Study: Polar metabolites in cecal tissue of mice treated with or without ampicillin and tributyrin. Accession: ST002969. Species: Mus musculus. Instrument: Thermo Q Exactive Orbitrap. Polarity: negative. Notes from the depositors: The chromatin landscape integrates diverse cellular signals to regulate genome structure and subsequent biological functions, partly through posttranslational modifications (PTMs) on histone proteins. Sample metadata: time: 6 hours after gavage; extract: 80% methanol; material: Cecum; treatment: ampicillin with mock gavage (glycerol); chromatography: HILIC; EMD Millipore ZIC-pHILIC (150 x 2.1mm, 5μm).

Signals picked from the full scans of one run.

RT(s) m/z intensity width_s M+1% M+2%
154 97.005 3.9e4 5 - -
154 146.036 3.8e4 16 - -
154 80.025 3.6e4 7 - -
154 476.278 1.3e5 14 - -
154 759.501 1.1e5 18 - -
154 495.279 8.0e4 20 - -
154 452.278 7.5e4 13 - -
154 744.519 6.7e4 14 - -
154 733.567 6.1e4 14 - -
154 538.321 4.7e4 13 - -
154 827.628 3.8e4 14 - -
156 133.052 2.9e5 13 - -
156 121.052 2.5e5 18 - -
156 130.041 2.4e5 20 - -
156 118.041 2.3e5 22 - -
156 136.052 2.2e5 7 - -
156 147.068 2.1e5 18 - -
156 134.036 2.1e5 22 - -
156 131.036 2.0e5 18 - -
156 253.144 1.9e5 13 19 -
156 171.067 1.7e5 25 - -
156 173.118 1.7e5 9 - -
156 157.052 1.6e5 25 - -
156 148.052 1.6e5 22 - -
156 349.002 1.5e5 11 21 -
156 186.078 1.5e5 20 - -
156 134.072 1.5e5 13 - -
156 105.046 1.5e5 20 - -
156 107.025 1.5e5 23 - -
156 138.067 1.4e5 22 - -
156 90.010 1.2e5 11 - -
156 108.057 1.2e5 22 - -
156 96.057 1.2e5 20 - -
156 163.063 1.1e5 22 - -
156 81.046 1.1e5 22 - -
156 172.063 9.8e4 13 - -
156 146.072 9.8e4 13 - -
156 144.057 8.5e4 22 - -
156 198.078 8.2e4 9 - -
156 161.083 8.1e4 13 - -
156 107.038 8.0e4 22 - -
156 175.062 7.7e4 18 - -
156 116.025 7.0e4 11 - -
156 149.047 7.0e4 18 - -
156 162.067 6.6e4 11 - -
156 135.068 6.4e4 20 - -
156 160.063 6.2e4 5 - -
156 189.078 6.1e4 20 - -
156 104.026 6.0e4 18 - -
156 169.123 5.7e4 13 - -
156 177.078 5.5e4 18 - -
156 162.078 5.2e4 11 - -
156 123.068 5.1e4 7 - -
156 387.025 5.1e4 13 - -
156 213.089 4.9e4 14 - -
156 67.030 4.8e4 18 - -
156 191.057 4.6e4 18 - -
156 148.063 4.5e4 9 - -
156 135.031 4.4e4 22 - -
156 94.041 4.4e4 16 - -
156 187.062 4.2e4 14 - -
156 188.094 4.2e4 7 - -
156 135.056 4.0e4 14 - -
156 119.062 3.6e4 14 - -
156 101.036 3.5e4 18 - -
156 196.062 3.4e4 9 - -
156 79.030 3.3e4 18 - -
156 694.430 1.3e5 18 40 -
156 805.488 9.2e4 14 - -
156 783.502 8.3e4 20 - -
156 637.396 7.6e4 20 - -
156 801.612 6.8e4 18 - -
156 843.596 6.8e4 27 - -
156 639.411 6.4e4 20 - -
156 745.501 6.2e4 9 - -
156 710.425 5.0e4 13 - -
156 868.607 4.2e4 9 - -
156 732.487 4.1e4 11 - -
157 209.095 7.0e4 9 - -
157 183.103 3.3e4 9 - -
158 758.498 3.0e5 18 - -
158 773.583 1.7e5 20 - -
158 871.590 1.2e5 16 - -
158 844.607 7.6e4 18 - -
158 726.457 5.8e4 11 - -
158 872.660 5.1e4 11 - -
158 850.522 3.6e4 9 - -
158 495.262 3.2e4 13 - -
159 199.043 3.1e5 7 10 -
159 187.134 1.3e5 9 - -
159 202.054 1.1e5 7 - -
159 114.936 1.0e5 11 - -
159 240.994 6.6e4 9 - -
159 260.107 4.4e4 9 - -
159 243.196 3.8e4 11 - -
159 85.004 3.3e4 18 - -
160 855.659 2.8e5 23 54 -
160 642.487 1.2e5 14 45 -
160 648.425 1.0e5 20 42 -
160 873.670 9.0e4 20 - -
160 829.641 5.4e4 13 - -
160 771.573 4.5e4 9 - -
160 731.543 3.6e4 11 - -
161 249.091 6.6e4 9 - -
161 152.035 6.5e4 11 - -
161 253.039 6.0e4 9 - -
161 135.045 5.8e4 11 - -
161 100.004 4.1e4 31 - -
161 164.978 3.8e4 9 - -
161 206.028 3.8e4 9 - -
161 113.036 3.7e4 29 - -
161 775.597 2.1e5 20 38 -
161 575.359 1.5e5 16 32 -
161 469.365 5.7e4 11 - -
161 819.510 5.0e4 18 - -
161 617.406 4.1e4 11 - -
161 633.399 3.7e4 9 - -
161 759.573 3.7e4 11 - -
161 823.579 3.4e4 7 - -
163 221.082 2.9e5 9 15 -
163 136.017 4.1e4 7 - -
163 284.132 3.7e4 9 - -
163 137.083 3.4e4 11 - -
163 439.187 2.7e5 9 - -
163 746.556 2.2e5 20 - -
163 857.674 2.2e5 22 57 -
163 791.598 1.1e5 31 38 -
163 871.657 9.6e4 22 - -
163 487.328 8.7e4 14 - -
163 867.557 8.1e4 18 - -
163 494.258 7.3e4 14 - -
163 455.317 7.0e4 13 - -
163 869.570 5.4e4 7 - -
163 698.295 5.1e4 7 - -
163 492.243 4.7e4 11 - -
163 701.560 3.8e4 13 - -
163 874.674 3.8e4 13 - -
163 845.611 3.5e4 16 - -
165 274.124 1.7e5 14 - -
165 144.992 1.3e5 9 - -
165 155.108 1.1e5 14 - -
165 144.045 9.8e4 9 - -
165 199.134 4.3e4 21 - -
165 719.535 2.0e5 13 45 -
165 761.547 1.9e5 14 38 -
165 552.274 1.7e5 9 - -
165 687.544 1.3e5 16 - -
165 735.531 8.2e4 9 - -
165 774.586 8.1e4 11 - -
165 820.512 6.2e4 9 - -
165 695.565 5.3e4 11 - -
165 675.485 4.9e4 9 - -
165 794.500 4.7e4 11 - -
165 603.354 4.4e4 13 - -
165 556.304 4.4e4 9 - -
165 782.571 4.3e4 16 - -
165 638.368 4.2e4 9 - -
165 666.399 3.6e4 7 - -
166 169.087 2.2e5 9 - -
166 253.108 2.0e5 9 - -
166 220.061 1.4e5 9 - -
166 333.007 1.2e5 9 - -
166 225.008 6.9e4 9 - -
166 200.093 5.5e4 11 - -
166 94.995 3.9e4 25 - -
166 235.121 3.7e4 16 - -
166 221.095 3.5e4 7 - -
166 166.082 3.4e4 34 - -
167 652.456 1.6e5 18 - -
167 504.274 1.3e5 9 - -
167 526.257 1.2e5 9 - -
167 640.419 1.2e5 16 - -
167 440.191 1.0e5 11 - -
167 650.441 9.3e4 7 35 -
167 733.547 9.0e4 13 - -
167 519.144 7.9e4 11 - -
167 636.462 6.2e4 7 - -
168 380.128 1.3e5 9 - -
168 202.091 1.3e5 7 - -
168 262.124 9.7e4 9 - -
168 177.092 6.0e4 9 - -
168 105.961 5.5e4 45 - -
168 118.030 4.2e4 9 - -
168 208.073 4.2e4 7 - -
168 141.067 3.9e4 16 - -
168 116.035 3.8e4 22 - -
169 577.375 2.7e5 12 26 -
169 624.425 2.5e5 12 41 -
169 461.250 2.2e5 11 64 -
169 546.393 1.7e5 11 - -
169 622.409 1.4e5 7 - -
169 472.365 1.1e5 7 - -
169 612.388 1.0e5 11 - -
169 668.451 9.7e4 9 - -
170 141.092 2.6e5 7 - -
170 168.030 2.6e5 7 - -
170 383.244 1.8e5 9 29 -
170 127.113 1.6e5 5 - -
170 185.118 1.2e5 9 - -
170 333.197 9.2e4 7 - -
